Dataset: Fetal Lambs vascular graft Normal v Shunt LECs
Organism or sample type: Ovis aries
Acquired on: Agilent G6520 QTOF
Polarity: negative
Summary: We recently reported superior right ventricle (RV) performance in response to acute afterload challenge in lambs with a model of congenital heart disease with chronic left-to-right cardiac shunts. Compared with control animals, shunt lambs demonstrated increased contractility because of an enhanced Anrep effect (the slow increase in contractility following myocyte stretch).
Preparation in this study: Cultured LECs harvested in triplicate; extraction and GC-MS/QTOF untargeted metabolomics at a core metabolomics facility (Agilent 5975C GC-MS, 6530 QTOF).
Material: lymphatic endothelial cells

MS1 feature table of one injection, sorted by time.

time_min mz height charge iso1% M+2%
3.71 473.227 7.8e2 - - -
3.72 247.052 1.5e3 - - -
3.72 165.000 9.1e2 - - -
3.72 396.216 8.3e2 - - -
3.74 194.884 1.5e3 - - -
3.74 326.188 1.2e3 - - -
3.74 220.924 9.2e2 - - -
3.74 174.953 8.6e2 - - -
3.74 181.006 8.2e2 - - -
3.76 232.925 1.2e3 - - -
3.77 285.098 1.3e3 - - -
3.82 209.006 1.0e3 - - -
3.82 325.309 1.0e3 - - -
3.82 177.042 9.2e2 - - -
3.84 361.013 1.1e3 - - -
3.84 414.816 1.0e3 - - -
3.84 1042.035 8.1e2 - - -
3.86 436.862 1.3e3 - - -
3.86 352.848 8.1e2 - - -
3.87 184.962 1.0e3 - - -
3.89 807.991 1.2e3 - - -
3.89 204.909 7.8e2 - - -
3.89 213.184 7.7e2 - - -
3.91 984.989 1.3e3 - - -
3.91 222.027 1.0e3 - - -
3.91 264.926 8.0e2 - - -
3.92 203.018 1.4e3 - - -
3.92 323.010 1.3e3 - - -
3.92 156.952 8.4e2 - - -
3.92 396.839 7.9e2 - - -
3.92 330.981 7.8e2 - - -
3.94 342.959 1.0e3 - - -
3.94 691.981 8.7e2 - - -
3.94 429.236 8.4e2 - - -
3.94 236.002 7.8e2 - - -
3.96 424.838 1.3e3 - - -
3.96 438.861 1.1e3 - - -
3.96 414.826 9.8e2 - - -
3.96 482.937 9.5e2 - - -
3.97 276.945 1.3e3 - - -
3.97 277.202 1.0e3 - - -
3.97 422.840 9.5e2 - - -
3.97 223.024 8.3e2 - - -
3.99 293.187 1.1e3 - - -
3.99 262.934 8.1e2 - - -
3.99 496.883 7.8e2 - - -
4.01 245.041 1.3e3 - - -
4.02 445.191 1.2e3 - - -
4.02 436.866 1.0e3 - - -
4.02 402.978 8.9e2 - - -
4.02 176.929 7.8e2 - - -
4.04 486.940 1.0e3 - - -
4.04 446.890 7.8e2 - - -
4.06 121.030 1.6e3 - - -
4.06 252.903 1.6e3 - - -
4.06 410.853 1.6e3 - - -
4.06 230.988 1.2e3 - - -
4.06 322.167 8.6e2 - - -
4.06 335.223 8.4e2 - - -
4.07 1161.971 8.1e2 - - -
4.09 278.944 1.4e3 - - -
4.09 186.968 9.8e2 - - -
4.09 249.148 9.2e2 - - -
4.09 250.147 8.5e2 - - -
4.09 241.971 8.4e2 - - -
4.11 192.882 1.5e3 - - -
4.11 323.255 1.1e3 - - -
4.11 161.000 9.7e2 - - -
4.11 177.038 9.7e2 - - -
4.11 498.879 8.0e2 - - -
4.12 706.992 1.5e3 - - -
4.12 187.005 1.4e3 - - -
4.12 408.860 1.4e3 - - -
4.12 184.961 1.2e3 - - -
4.12 196.875 1.2e3 - - -
4.12 544.964 9.9e2 - - -
4.12 484.940 9.6e2 - - -
4.12 420.862 8.5e2 - - -
4.14 220.924 1.0e3 - - -
4.14 262.931 8.8e2 - - -
4.14 470.896 8.0e2 - - -
4.16 414.818 1.2e3 - - -
4.17 380.255 1.2e3 - - -
4.17 280.238 1.1e3 - - -
4.17 286.275 9.7e2 - - -
4.17 342.965 8.0e2 - - -
4.21 202.988 1.4e3 - - -
4.21 280.984 1.3e3 - - -
4.22 305.218 1.6e3 - - -
4.22 121.033 1.6e3 - - -
4.22 412.841 1.3e3 - - -
4.22 161.003 9.8e2 - - -
4.24 280.235 1.4e3 - - -
4.24 186.966 1.1e3 - - -
4.26 323.249 1.3e3 - - -
4.26 401.237 9.8e2 - - -
4.26 984.986 9.7e2 - - -
4.26 286.967 9.2e2 - - -
4.26 134.974 8.2e2 - - -
4.26 402.980 8.0e2 - - -
